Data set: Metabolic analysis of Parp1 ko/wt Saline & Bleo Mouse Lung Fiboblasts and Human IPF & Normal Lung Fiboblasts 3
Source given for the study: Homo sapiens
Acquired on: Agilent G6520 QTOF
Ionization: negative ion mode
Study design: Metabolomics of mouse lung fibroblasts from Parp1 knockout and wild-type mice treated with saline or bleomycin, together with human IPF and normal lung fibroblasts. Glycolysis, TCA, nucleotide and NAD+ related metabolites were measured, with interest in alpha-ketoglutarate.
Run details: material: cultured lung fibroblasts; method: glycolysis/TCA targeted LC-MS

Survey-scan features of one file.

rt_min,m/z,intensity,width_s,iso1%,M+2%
24.48,959.978,1.2e3,39,-,-
24.54,176.044,1.3e3,161,-,-
24.56,959.987,1.4e3,14,-,-
24.58,210.931,4.3e3,145,-,-
24.71,248.971,1.3e3,103,-,-
24.78,119.135,1.2e3,8,-,-
24.78,234.921,1.2e3,40,-,-
24.88,959.986,1.8e3,12,-,-
24.88,1176.233,1.8e3,8,45,-
24.88,1042.037,1.6e3,9,-,-
24.88,157.122,1.4e3,93,-,-
24.91,209.933,1.3e3,15,-,-
24.92,285.098,1.6e3,150,30,-
25.07,155.946,1.4e3,151,-,-
25.11,249.037,2.3e3,210,-,-
25.12,984.002,1.2e3,46,-,-
25.54,209.933,1.3e3,37,-,-
25.55,908.051,2.1e3,310,-,-
25.55,156.945,1.2e3,125,-,-
25.59,1062.017,2.9e3,547,28,-
25.59,959.993,2.3e3,12,-,-
25.60,292.888,1.4e3,11,-,-
25.62,256.235,1.2e3,35,-,-
25.64,285.096,1.4e3,17,-,-
25.67,292.890,1.4e3,181,-,-
25.77,288.909,1.8e3,106,-,-
25.79,330.917,1.5e3,62,-,-
25.84,234.923,1.4e3,24,-,-
25.85,210.933,4.0e3,8,-,-
25.87,156.944,1.1e3,21,-,-
25.92,1031.014,1.4e3,136,-,-
26.10,232.924,6.4e3,302,-,-
26.15,209.933,1.2e3,72,-,-
26.18,807.989,1.7e3,192,-,-
26.22,288.908,1.7e3,73,-,-
26.22,234.921,1.3e3,31,-,-
26.37,292.891,1.5e3,28,-,-
26.47,234.920,1.3e3,27,-,-
26.62,136.935,2.9e3,317,-,-
26.63,172.957,2.4e4,380,-,-
26.67,233.924,1.4e3,66,-,-
26.68,173.957,3.0e3,292,-,-
26.68,292.890,1.5e3,33,-,-
26.70,154.946,1.2e4,358,-,-
26.73,155.946,1.6e3,89,-,-
26.73,255.821,1.4e3,19,-,-
26.75,156.944,1.2e3,28,-,-
26.80,210.931,4.1e3,143,-,-
26.83,343.072,1.4e3,20,-,-
26.85,174.955,2.7e3,306,-,-
26.86,257.818,1.6e3,63,-,-
26.86,255.821,1.5e3,38,-,-
26.96,780.026,1.4e3,135,-,-
27.00,176.045,1.8e3,47,-,-
27.01,235.180,2.8e3,73,-,-
27.06,470.256,1.3e3,26,-,-
27.08,297.149,1.4e3,4,-,-
27.11,265.147,1.9e3,25,-,-
27.11,281.247,1.4e3,34,29,-
27.13,241.216,4.8e3,37,-,-
27.13,253.216,1.8e3,53,30,-
27.13,194.906,1.8e3,38,-,-
27.15,297.152,1.6e3,17,-,-
27.18,311.168,7.1e3,24,24,10
27.18,279.161,1.1e3,22,-,-
27.25,487.283,1.9e3,66,-,-
27.26,256.235,3.8e3,222,-,-
27.31,293.177,1.8e3,92,-,-
27.36,284.266,1.2e3,25,-,-
27.43,174.953,1.3e3,6,-,-
27.53,959.983,1.5e3,23,-,-
27.58,136.934,1.9e3,17,-,-
27.61,193.056,1.9e3,9,-,-
27.63,176.044,1.8e3,90,-,-
27.69,959.980,2.1e3,24,-,-
27.69,1042.040,1.8e3,50,-,-
27.76,248.042,1.4e3,10,-,-
28.06,274.051,1.2e3,62,-,-
28.12,116.928,1.3e3,15,-,-
28.14,174.954,1.1e3,48,-,-
28.19,248.044,1.5e3,25,-,-
28.22,1034.989,1.4e3,311,-,-
28.27,136.932,1.5e3,44,-,-
28.32,235.181,1.7e3,62,-,-
28.37,143.106,1.4e3,54,-,-
28.39,827.985,2.2e3,47,-,-
28.54,208.071,1.6e3,149,-,-
28.54,116.970,1.3e3,9,-,-
28.54,265.147,1.1e3,61,-,-
28.55,581.957,1.5e3,68,-,-
28.55,171.136,1.4e3,45,-,-
28.67,248.044,1.6e3,25,-,-
28.92,248.043,1.3e3,6,-,-
28.94,284.267,1.5e3,154,-,-
29.00,605.996,1.8e3,127,24,-
29.02,176.044,1.9e3,47,-,-
29.05,128.034,1.6e3,162,-,-
29.15,253.216,1.5e3,20,-,-
29.15,284.264,1.3e3,9,-,-
29.20,217.002,3.9e3,593,-,-
29.22,171.135,1.8e3,24,-,-
29.23,286.910,1.5e3,83,-,-
29.25,193.053,2.1e3,110,15,-
29.25,274.051,1.4e3,17,-,-
29.25,208.068,1.4e3,8,-,-
29.33,227.201,2.0e3,373,-,-
29.40,248.045,1.5e3,10,-,-
29.48,265.148,1.2e3,50,-,-
29.50,248.047,1.5e3,8,-,-
29.50,325.015,1.1e3,35,-,-
29.58,116.973,1.4e3,27,-,-
29.60,208.071,1.6e3,33,-,-
29.62,263.053,1.7e3,139,-,-
29.76,281.247,1.2e3,59,-,-
29.78,311.168,3.4e3,113,-,-
29.78,856.980,1.7e3,107,-,-
29.78,780.026,1.2e3,88,-,-
29.86,1008.001,1.1e3,61,-,-
29.90,128.033,1.5e3,29,-,-
29.91,807.995,1.3e3,15,-,-
29.98,121.032,1.2e3,31,-,-
30.06,208.070,1.5e3,33,-,-
30.10,235.180,1.4e3,82,-,-
30.13,143.107,1.3e3,90,-,-
30.15,193.053,2.4e3,118,-,-
30.24,217.002,3.0e3,55,-,-
30.24,157.122,2.7e3,445,-,-
30.26,217.001,2.9e3,8,-,-
30.28,253.216,1.6e3,97,-,-
30.34,274.050,1.2e3,57,-,-
30.41,263.053,1.4e3,93,-,-
30.43,284.265,1.2e3,21,-,-
30.58,171.101,1.2e3,181,-,-
30.61,284.269,1.3e3,22,-,-
30.64,171.137,1.7e3,52,-,-
30.66,208.071,1.6e3,83,-,-
30.78,284.266,1.5e3,39,-,-
30.81,132.900,1.2e3,21,-,-
30.82,176.044,2.0e3,112,-,-
30.97,261.056,4.1e3,276,-,-
30.97,693.972,1.6e3,11,-,-
31.06,253.214,1.3e3,15,-,-
31.16,274.051,1.4e3,98,-,-
31.29,235.180,1.3e3,44,-,-
31.34,171.137,2.2e3,40,-,-
31.34,856.973,1.5e3,6,-,-
31.34,281.248,1.3e3,64,-,-
31.34,1007.998,1.2e3,29,28,-
31.49,136.931,1.2e3,4,-,-
31.55,281.249,1.2e3,8,-,-
31.57,116.970,1.5e3,15,-,-
31.62,210.931,2.0e3,198,-,-
31.62,195.905,1.1e3,126,-,-
31.70,248.046,1.5e3,10,-,-
31.77,151.054,1.1e3,5,-,-
31.79,261.056,4.1e3,114,-,-
31.79,253.216,1.4e3,136,-,-
31.79,305.018,1.1e3,19,-,-
31.97,281.246,1.2e3,32,-,-
32.02,232.923,1.4e3,34,-,-
32.15,325.013,1.2e3,27,-,-
32.18,116.970,1.2e3,21,-,-
32.23,274.050,1.3e3,27,-,-
32.25,248.043,1.9e3,183,-,-
32.25,232.925,1.2e3,16,-,-
32.27,235.180,1.3e3,29,-,-
32.33,284.267,1.6e3,204,-,-
32.35,693.970,1.2e3,69,-,-
32.45,129.091,1.2e3,82,-,-
32.50,116.969,1.5e3,7,-,-
32.50,311.168,1.4e3,23,-,-
32.50,121.033,1.4e3,86,-,-
32.58,256.235,2.2e3,37,-,-
32.78,935.962,1.8e3,6,-,-
32.81,248.043,1.9e3,64,-,-
32.86,1008.001,1.3e3,103,-,-
33.05,281.248,1.2e3,32,-,-
33.06,135.894,2.4e3,318,-,-
33.06,274.050,1.6e3,72,-,-
33.28,174.991,1.3e3,27,-,-
33.29,263.052,1.6e3,37,-,-
33.36,232.924,1.2e3,94,-,-
33.41,235.181,1.4e3,31,-,-
33.53,281.247,1.2e3,23,-,-
33.56,693.971,1.1e3,74,-,-
33.68,706.993,2.3e3,62,-,-
33.73,248.043,1.8e3,39,-,-
33.82,728.990,1.2e3,17,-,-
33.87,121.035,1.2e3,17,-,-
33.94,208.071,1.8e3,162,-,-
33.97,274.051,1.4e3,19,-,-
34.04,121.032,1.4e3,49,-,-
34.04,151.053,1.2e3,7,-,-
34.04,150.935,1.1e3,18,-,-
34.22,1007.997,1.1e3,72,27,-
34.29,258.920,1.2e3,58,-,-
34.37,121.030,1.1e3,6,-,-
34.47,345.090,1.1e3,18,-,-
34.60,121.034,1.2e3,16,-,-
34.62,856.978,1.6e3,50,-,-
